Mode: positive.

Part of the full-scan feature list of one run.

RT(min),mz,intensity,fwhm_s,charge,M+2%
0.99,843.148,5.1e1,6,-,-
0.99,1239.194,3.7e1,5,-,-
0.99,1085.138,2.2e1,5,-,-
1.00,222.938,3.5e1,4,-,-
1.00,565.062,2.7e1,5,-,-
1.00,897.053,2.3e1,4,-,-
1.01,518.013,2.2e1,4,-,-
1.01,995.045,2.1e1,5,-,-
1.02,501.030,5.8e1,6,-,-
1.03,279.037,3.3e1,6,-,-
1.04,807.178,2.5e1,3,-,-
1.04,509.029,2.2e1,8,-,-
1.05,490.173,5.2e1,6,-,-
1.05,805.190,4.5e1,7,-,-
1.05,476.158,4.1e1,6,-,-
1.05,738.138,3.5e1,4,-,-
1.05,543.114,3.3e1,4,-,-
1.06,348.067,3.1e1,6,-,-
1.07,396.037,4.2e1,4,-,-
1.07,127.038,3.5e1,7,-,-
1.08,494.010,2.3e1,5,-,-
1.10,455.111,3.1e1,4,-,-
1.12,277.033,7.9e1,3,-,-
1.12,205.952,2.1e1,6,-,-
1.12,261.044,4.7e1,6,-,-
1.15,321.962,2.5e1,3,-,-
1.16,165.054,5.6e1,18,1,-
1.16,495.017,2.7e1,10,-,-
1.17,127.041,2.4e1,4,-,-
1.18,123.044,5.2e1,17,-,-
1.18,393.981,2.2e1,6,-,-
1.20,455.103,2.4e1,6,-,-
1.22,215.016,3.7e1,13,-,-
1.22,150.057,2.4e1,5,-,-
1.23,543.128,5.9e1,5,-,-
1.23,276.119,9.3e1,4,-,-
1.23,362.996,4.5e1,6,-,-
1.24,139.005,4.0e1,4,-,-
1.28,396.037,2.8e1,3,-,-
1.29,277.102,6.1e1,2,-,-
1.29,127.041,2.8e1,9,-,-
1.29,589.074,2.5e1,10,-,-
1.31,174.074,2.4e1,3,-,-
1.32,152.058,7.1e1,4,-,-
1.32,460.201,5.0e1,4,-,-
1.33,112.050,4.1e1,3,-,-
1.33,101.021,2.8e1,6,-,-
1.34,161.092,8.8e1,3,-,-
1.34,261.055,8.7e1,5,-,-
1.34,146.091,8.5e1,4,-,-
1.34,130.088,2.3e1,3,-,-
1.34,124.042,4.0e1,3,-,-
1.35,189.040,2.3e1,16,-,-
1.35,589.067,2.0e1,10,-,-
1.36,365.103,5.5e1,10,-,-
1.37,452.990,2.2e1,5,-,-
1.38,437.980,2.8e1,7,-,-
1.40,263.015,5.6e1,6,-,-
1.40,157.017,3.9e1,4,-,-
1.41,115.040,2.4e1,23,-,-
1.43,134.040,2.2e1,4,-,-
1.45,104.052,4.1e1,6,-,-
1.49,450.980,4.5e1,5,-,-
1.50,449.974,8.7e1,6,-,-
1.50,141.019,6.9e1,4,-,-
1.50,462.979,6.6e1,4,1,-
1.50,125.023,6.2e1,5,-,-
1.50,222.060,5.7e1,3,-,-
1.50,391.975,2.3e1,3,-,-
1.51,113.026,8.8e1,4,-,-
1.51,405.982,6.0e1,5,-,-
1.51,450.974,5.9e1,6,-,-
1.51,228.044,5.3e1,4,-,-
1.51,451.979,3.1e1,5,-,-
1.51,123.008,2.9e1,4,-,-
1.51,187.026,2.2e1,3,-,-
1.51,143.032,6.3e1,4,-,-
1.52,189.118,2.7e1,4,-,-
1.53,157.013,8.9e1,5,-,-
1.53,440.975,8.3e1,4,-,-
1.53,111.007,8.1e1,5,1,-
1.53,230.990,7.3e1,4,-,-
1.53,147.029,4.6e1,4,-,-
1.53,248.031,3.8e1,5,-,-
1.53,338.178,3.5e1,4,-,-
1.53,263.960,2.8e1,6,-,-
1.53,201.956,2.5e1,8,-,-
1.53,431.939,2.2e1,4,-,-
1.54,175.025,3.7e1,4,-,-
1.54,187.109,3.4e1,4,-,-
1.54,589.078,2.4e1,5,-,-
1.55,406.146,5.8e1,4,-,-
1.56,673.169,5.5e1,5,1,-
1.56,335.942,2.2e1,5,-,-
1.56,287.978,2.2e1,6,-,-
1.56,175.111,2.1e1,6,-,-
1.59,113.964,2.4e1,12,-,-
1.59,188.091,2.2e1,7,-,-
1.63,166.066,5.8e1,7,-,-
1.63,256.125,2.4e1,5,-,-
1.63,346.117,2.1e1,4,-,-
1.64,381.078,5.1e1,7,-,-
1.64,130.970,2.3e1,9,-,-
1.65,170.082,2.0e1,3,-,-
1.67,228.967,3.4e1,7,-,-
1.68,124.050,2.9e1,5,-,-
1.68,322.085,2.2e1,4,-,-
1.68,130.966,2.1e1,6,-,-
1.73,170.081,3.1e1,5,-,-
1.76,524.186,3.0e1,7,-,-
1.76,121.062,2.4e1,5,-,-
1.78,141.959,4.1e1,19,-,-
1.79,348.065,4.6e1,5,-,-
1.80,524.192,4.2e1,6,-,-
1.80,121.066,3.9e1,6,-,-
1.80,128.954,2.3e1,8,-,-
1.81,166.058,8.9e1,4,-,-
1.81,124.047,7.0e1,4,-,-
1.82,130.050,7.7e1,4,-,-
1.82,697.075,3.8e1,2,-,-
1.82,278.566,2.5e1,4,-,-
1.83,385.082,7.1e1,2,-,-
1.83,696.069,5.2e1,4,-,-
1.83,556.125,3.1e1,4,-,-
1.83,323.579,2.8e1,3,-,-
1.83,816.268,7.3e1,3,-,-
1.83,635.198,3.1e1,4,-,-
1.85,230.154,2.2e1,4,-,-
1.86,113.033,7.5e1,3,-,-
1.86,113.963,3.3e1,8,-,-
1.86,205.030,2.5e1,5,-,-
1.88,205.034,3.3e1,10,-,-
1.88,830.288,2.3e1,4,-,-
1.89,538.119,7.7e1,3,-,-
1.89,119.048,6.3e1,4,-,-
1.89,189.958,3.5e1,5,-,-
1.89,308.576,2.7e1,4,-,-
1.89,219.054,2.1e1,4,-,-
1.89,666.064,9.3e1,3,1,28
1.89,269.161,8.2e1,4,-,-
1.89,298.566,7.0e1,4,-,-
1.89,407.995,6.8e1,4,1,-
1.89,275.562,4.4e1,3,-,-
1.89,409.084,4.1e1,5,-,-
1.89,535.187,3.4e1,4,-,-
1.89,958.194,2.7e1,3,-,-
1.90,152.054,5.8e1,4,-,-
1.91,259.042,6.1e1,6,-,-
1.91,247.131,3.9e1,4,-,-
1.91,221.092,3.7e1,4,-,-
1.91,275.015,3.4e1,4,-,-
1.91,159.029,3.0e1,6,-,-
1.93,241.153,8.6e1,14,-,-
1.93,189.122,4.1e1,3,-,-
1.93,188.055,2.6e1,5,-,-
1.93,130.970,2.3e1,4,-,-
1.94,170.044,9.5e1,4,-,-
1.94,142.048,3.5e1,4,-,-
1.94,169.013,4.1e1,5,-,-
1.96,133.105,5.3e1,5,-,-
1.99,121.064,3.1e1,5,-,-
2.00,237.091,2.1e1,3,-,-
2.00,219.133,7.0e1,3,-,-
2.00,311.126,3.0e1,3,-,-
2.04,258.140,5.5e1,6,-,-
2.04,116.070,5.4e1,5,-,-
2.05,288.201,4.0e1,4,-,-
2.05,385.252,3.9e1,4,-,-
2.05,284.099,7.9e1,5,-,-
2.06,186.074,3.2e1,4,-,-
2.06,474.214,2.6e1,3,-,-
2.11,261.143,6.1e1,2,-,-
2.11,246.144,4.9e1,4,-,-
2.11,241.155,4.8e1,6,-,-
2.11,128.951,4.0e1,4,-,-
2.11,307.079,2.2e1,5,-,-
2.12,171.029,5.0e1,4,-,-
2.12,184.061,3.4e1,3,-,-
2.12,153.018,2.7e1,3,-,-
2.16,460.185,2.3e1,4,-,-
2.17,158.961,7.0e1,31,-,-
2.17,478.105,5.0e1,4,-,-
2.17,203.139,3.0e1,3,-,-
2.17,123.045,2.1e1,4,-,-
2.20,568.128,3.1e1,4,-,-
2.21,141.958,3.9e1,13,-,-
2.21,130.969,3.4e1,17,-,-
2.21,568.141,3.1e1,6,-,-
2.21,481.099,2.6e1,6,-,-
2.21,208.063,2.1e1,4,-,-
2.22,259.078,2.4e1,3,-,-
2.23,113.964,4.9e1,21,-,-
2.23,150.054,3.0e1,4,-,-
2.24,269.111,4.2e1,3,-,-
2.25,150.056,2.0e1,6,-,-
2.27,275.111,5.5e1,3,-,-
2.27,323.064,2.7e1,3,-,-
2.27,306.037,2.6e1,3,-,-
2.27,296.124,6.5e1,5,-,-
2.27,336.135,2.8e1,3,-,-
2.30,356.022,3.1e1,4,-,-
2.31,538.123,5.9e1,3,-,-
2.33,388.219,7.5e1,3,-,-
2.34,283.128,8.0e1,4,-,-
2.35,286.139,6.0e1,5,-,-
2.35,128.951,3.7e1,22,-,-
2.35,186.961,2.0e1,4,-,-
2.37,374.106,5.3e1,2,-,-
2.37,215.140,4.1e1,11,-,-
2.37,139.038,2.8e1,4,-,-
2.39,179.050,3.7e1,7,-,-
2.40,217.155,7.4e1,2,-,-
2.42,328.193,5.5e1,4,-,-
2.43,321.090,5.0e1,5,-,-
2.43,263.088,2.5e1,4,-,-
2.44,169.048,5.0e1,3,-,-
2.44,306.129,2.9e1,2,-,-
2.44,187.060,3.3e1,3,-,-
2.45,375.189,2.2e1,4,-,-
2.48,141.960,4.2e1,18,-,-
2.49,434.154,2.7e1,5,-,-
2.51,286.178,3.4e1,3,-,-
2.52,180.085,2.2e1,4,-,-
2.52,189.959,2.0e1,4,-,-
2.55,149.059,8.2e1,3,-,-
2.55,103.054,5.8e1,3,-,-
2.55,107.049,3.9e1,3,-,-
2.57,331.197,3.7e1,3,-,-
2.60,379.152,8.1e1,4,-,-
2.60,338.099,3.5e1,8,-,-
2.60,128.954,2.8e1,3,-,-
2.60,348.171,2.6e1,5,-,-
2.60,745.369,7.0e1,4,1,-
2.60,311.122,4.6e1,3,-,-
2.61,141.961,3.3e1,20,-,-
2.61,206.047,2.8e1,4,-,-
2.62,368.098,8.0e1,5,-,-
2.62,128.950,3.3e1,9,-,-
2.62,186.957,2.2e1,9,-,-
2.63,317.182,4.7e1,3,-,-
2.65,169.049,5.1e1,3,-,-
2.65,155.032,3.6e1,3,-,-
2.66,369.998,5.6e1,4,-,-
2.66,157.135,2.5e1,4,-,-
2.66,217.104,6.7e1,3,-,-
2.66,261.041,3.8e1,4,-,-
2.66,227.103,3.7e1,2,-,-
2.66,132.101,2.6e1,3,-,-
2.66,111.025,2.1e1,5,-,-
2.67,382.168,4.6e1,3,-,-
2.68,433.191,5.1e1,3,-,-
2.68,139.029,2.2e1,4,-,-
2.71,461.216,2.1e1,4,-,-
2.71,422.158,7.1e1,2,-,-
2.71,202.105,6.9e1,3,-,-
2.74,173.127,4.5e1,2,-,-
2.75,171.030,3.8e1,4,-,-
2.76,319.135,3.1e1,3,-,-
2.76,158.081,3.1e1,7,-,-
2.77,246.145,6.2e1,4,-,-
2.77,229.120,2.9e1,3,-,-
2.77,405.156,3.7e1,9,-,-
2.78,242.153,3.9e1,3,-,-
2.78,274.174,2.7e1,4,-,-
2.79,159.029,5.0e1,8,-,-
2.79,330.995,4.0e1,3,-,-
2.79,243.135,3.5e1,4,-,-
2.80,322.209,3.4e1,5,-,-
2.86,132.101,5.2e1,4,-,-
2.88,189.122,6.7e1,4,-,-
2.88,143.119,2.7e1,2,-,-
2.88,186.958,2.3e1,9,-,-
2.90,235.144,4.7e1,3,-,-
2.90,347.187,2.1e1,3,-,-
2.91,363.161,9.5e1,4,-,-
2.91,360.214,4.7e1,3,-,-
2.93,350.067,4.8e1,4,-,-
2.93,342.210,6.2e1,4,-,-
2.93,335.109,5.7e1,5,-,-
2.93,135.102,4.6e1,3,-,-
2.94,243.135,8.9e1,4,-,-
2.94,168.065,3.4e1,3,-,-
2.94,318.165,2.2e1,3,-,-
2.96,113.964,4.6e1,42,-,-
2.96,359.233,3.0e1,3,-,-
2.97,130.967,4.4e1,77,-,-
2.97,332.220,3.8e1,3,-,-
2.98,158.962,6.6e1,5,-,-
2.98,141.960,3.2e1,32,-,-
3.00,128.952,4.2e1,51,-,-
3.02,111.022,2.5e1,4,-,-
3.05,302.199,5.6e1,3,-,-
3.05,111.018,2.2e1,5,-,-
3.09,253.118,9.4e1,3,-,-
3.09,259.040,4.1e1,3,-,-
3.12,141.957,2.5e1,3,-,-
3.13,265.154,6.6e1,3,-,-
3.13,280.131,3.8e1,4,-,-
3.13,545.296,2.3e1,3,-,-
3.15,887.220,4.1e1,3,-,-
3.17,158.961,7.1e1,44,-,-
3.17,111.020,2.7e1,4,-,-
3.18,623.200,6.3e1,3,-,-
3.18,223.107,2.7e1,3,-,-
3.20,146.060,5.3e1,3,-,-
3.20,159.091,2.7e1,3,-,-
3.22,353.082,8.3e1,3,-,-
3.22,249.072,8.1e1,3,-,-
3.22,420.144,7.0e1,3,-,-
3.22,483.042,6.4e1,4,-,-
3.23,406.130,9.0e1,3,-,-
3.23,443.031,3.6e1,4,-,-
3.23,140.045,3.6e1,4,-,-
3.23,304.188,2.2e1,4,-,-
3.24,267.132,7.4e1,3,-,-
3.24,308.171,5.2e1,2,-,-
3.24,787.183,4.8e1,4,1,-
3.24,295.164,3.1e1,3,-,-
3.26,237.122,6.0e1,4,-,-
3.26,166.085,2.9e1,4,-,-
3.26,596.114,2.3e1,3,-,-
3.27,727.203,8.2e1,2,1,-
3.30,338.090,6.6e1,3,-,-
3.31,420.134,6.9e1,5,-,-
3.31,277.120,4.6e1,3,-,-
3.32,441.096,9.6e1,3,-,-
3.32,171.064,6.3e1,3,-,-
3.32,419.119,6.2e1,3,-,-
3.32,141.956,2.7e1,3,-,-
3.32,170.059,2.6e1,3,-,-
3.33,383.092,4.8e1,3,-,-
3.35,209.152,3.6e1,4,-,-
3.36,227.166,4.5e1,3,-,-
3.37,730.165,6.2e1,3,-,-
3.37,375.090,5.1e1,3,-,-
3.37,599.153,9.0e1,4,-,-
3.37,145.083,2.6e1,4,-,-
3.37,459.184,2.6e1,4,-,-
3.38,599.160,7.3e1,4,-,-
3.38,347.131,5.6e1,2,-,-
3.38,524.733,3.3e1,3,-,-
3.41,186.955,2.3e1,14,-,-
3.45,472.245,2.2e1,4,-,-
3.46,113.964,4.9e1,21,-,-
3.48,141.960,3.1e1,9,-,-
3.48,377.169,2.6e1,3,-,-
3.50,375.222,2.1e1,2,-,-
3.51,374.227,3.7e1,2,-,-
3.53,111.020,2.8e1,17,-,-
3.53,417.235,2.7e1,3,-,-
3.54,334.032,4.1e1,4,-,-
3.55,127.075,4.2e1,3,-,-
3.56,457.104,6.8e1,6,-,-
3.56,117.091,6.3e1,3,-,-
3.56,342.173,2.6e1,3,-,-
3.57,594.795,3.3e1,3,2,-
3.58,377.175,5.1e1,5,-,-
3.59,295.127,6.0e1,4,-,-
3.59,141.958,2.9e1,10,-,-
3.60,580.138,8.1e1,2,-,-
3.60,1161.286,5.1e1,2,-,-
3.60,695.073,4.7e1,2,-,-
3.60,186.955,2.2e1,12,-,-
3.61,563.139,7.5e1,3,-,-
3.61,436.173,7.1e1,6,-,-
3.61,612.102,2.1e1,3,-,-
3.63,427.151,5.6e1,2,-,-
3.64,436.169,6.1e1,5,-,-
3.64,239.128,2.8e1,2,-,-
3.64,130.159,2.9e1,3,-,-
3.64,141.960,2.7e1,5,-,-
3.66,295.164,5.9e1,3,-,-
3.67,444.209,7.2e1,3,-,-
3.67,727.207,5.9e1,3,-,-
3.67,489.097,3.1e1,3,-,-
3.67,450.101,2.9e1,4,-,-
3.68,391.098,3.1e1,4,-,-
3.68,212.161,2.4e1,3,-,-
3.68,111.018,2.1e1,15,-,-
3.69,611.150,3.9e1,4,-,-
3.69,221.078,3.2e1,3,-,-
3.70,147.045,3.8e1,3,-,-
3.70,411.143,2.0e1,2,-,-
3.70,255.119,2.5e1,3,-,-
3.71,621.207,7.9e1,3,-,-
3.71,243.050,4.9e1,3,-,-
3.71,616.260,4.2e1,4,-,-
3.71,128.954,3.6e1,5,-,-
3.72,652.138,2.1e1,3,-,-
3.73,437.197,8.9e1,3,-,-
3.74,128.950,4.0e1,8,-,-
3.75,407.171,2.9e1,7,-,-
3.79,680.064,6.0e1,5,-,-
3.79,681.073,5.3e1,4,-,-
3.80,1739.412,8.7e1,3,-,-
3.80,1216.210,7.4e1,3,1,-
3.80,607.599,6.4e1,4,2,-
3.80,1794.344,6.3e1,3,-,-
3.80,1763.415,5.4e1,3,-,-
3.80,1796.356,5.3e1,3,-,-
